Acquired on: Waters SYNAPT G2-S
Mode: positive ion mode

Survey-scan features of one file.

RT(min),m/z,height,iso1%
2.05,437.103,1.4e3,-
2.13,383.093,2.8e3,-
2.13,133.065,2.8e3,-
2.13,443.151,2.3e3,-
2.13,165.091,2.3e3,-
2.13,257.080,2.2e3,-
2.13,167.071,2.2e3,-
2.13,239.139,1.4e3,-
2.13,177.091,1.3e3,-
2.19,163.075,3.2e3,-
2.19,225.123,2.9e3,-
2.19,135.081,2.6e3,-
2.19,105.070,2.1e3,-
2.19,343.136,2.0e3,-
2.19,441.137,1.6e3,-
2.41,322.130,3.3e3,-
2.41,219.100,2.1e3,-
2.41,179.106,2.0e3,-
2.41,182.057,1.7e3,-
2.41,249.073,1.7e3,-
2.41,351.141,1.5e3,-
2.47,189.127,2.2e3,-
2.47,161.060,2.1e3,-
2.47,280.116,1.9e3,-
2.47,191.143,1.8e3,-
2.47,249.146,1.7e3,-
2.47,237.110,1.6e3,-
2.47,294.134,1.2e3,-
2.53,345.151,3.4e3,-
2.53,277.106,3.2e3,-
2.53,291.121,3.2e3,-
2.53,365.119,2.7e3,-
2.53,429.170,2.7e3,-
2.53,285.129,2.5e3,-
2.53,453.171,2.4e3,-
2.53,211.027,2.2e3,-
2.53,465.171,1.8e3,-
2.53,369.114,1.8e3,-
2.53,283.151,1.7e3,-
2.53,261.072,1.4e3,-
2.53,255.103,1.4e3,-
2.53,417.172,1.3e3,-
2.53,141.069,8.9e2,-
2.61,131.086,3.3e3,-
2.61,405.171,3.2e3,-
2.61,235.095,2.9e3,-
2.61,355.099,2.8e3,-
2.61,121.101,2.1e3,-
2.61,195.100,1.9e3,-
2.61,415.156,1.8e3,-
2.61,487.211,1.5e3,-
2.61,454.169,1.3e3,-
2.61,313.119,1.3e3,-
2.61,433.109,1.2e3,-
2.61,268.114,1.0e3,-
2.61,141.018,9.4e2,-
2.67,119.086,3.4e3,-
2.67,355.171,2.7e3,-
2.67,445.167,2.0e3,-
2.67,353.156,1.9e3,-
2.67,399.162,1.6e3,-
2.67,245.079,1.6e3,-
2.67,175.112,1.6e3,-
2.67,139.076,1.4e3,-
2.67,201.164,1.2e3,-
2.67,314.195,1.1e3,-
2.67,321.131,1.0e3,-
2.67,399.102,9.9e2,-
2.67,222.111,9.3e2,-
2.67,293.099,8.7e2,-
2.75,137.096,2.7e3,-
2.75,333.135,2.7e3,-
2.75,183.101,2.4e3,-
2.75,331.229,2.3e3,-
2.75,159.116,1.8e3,-
2.75,163.112,1.3e3,-
2.75,128.062,1.3e3,-
2.81,293.135,2.4e3,-
2.81,297.130,2.1e3,-
2.81,279.093,9.8e2,-
2.89,296.149,3.1e3,-
2.89,175.148,2.2e3,-
2.89,274.106,1.9e3,-
2.89,233.078,1.7e3,-
2.95,195.033,3.4e3,-
2.95,281.137,3.3e3,-
2.95,359.130,3.3e3,-
2.95,148.076,2.3e3,-
2.95,284.093,1.5e3,-
3.01,161.096,3.4e3,-
3.01,405.114,2.5e3,-
3.01,253.141,2.1e3,-
3.01,323.145,1.7e3,-
3.01,297.166,1.4e3,-
3.01,143.086,1.1e3,-
3.01,357.186,9.2e2,-
3.01,457.166,8.8e2,-
3.01,368.139,7.0e2,-
3.09,229.120,3.4e3,-
3.09,230.080,2.8e3,-
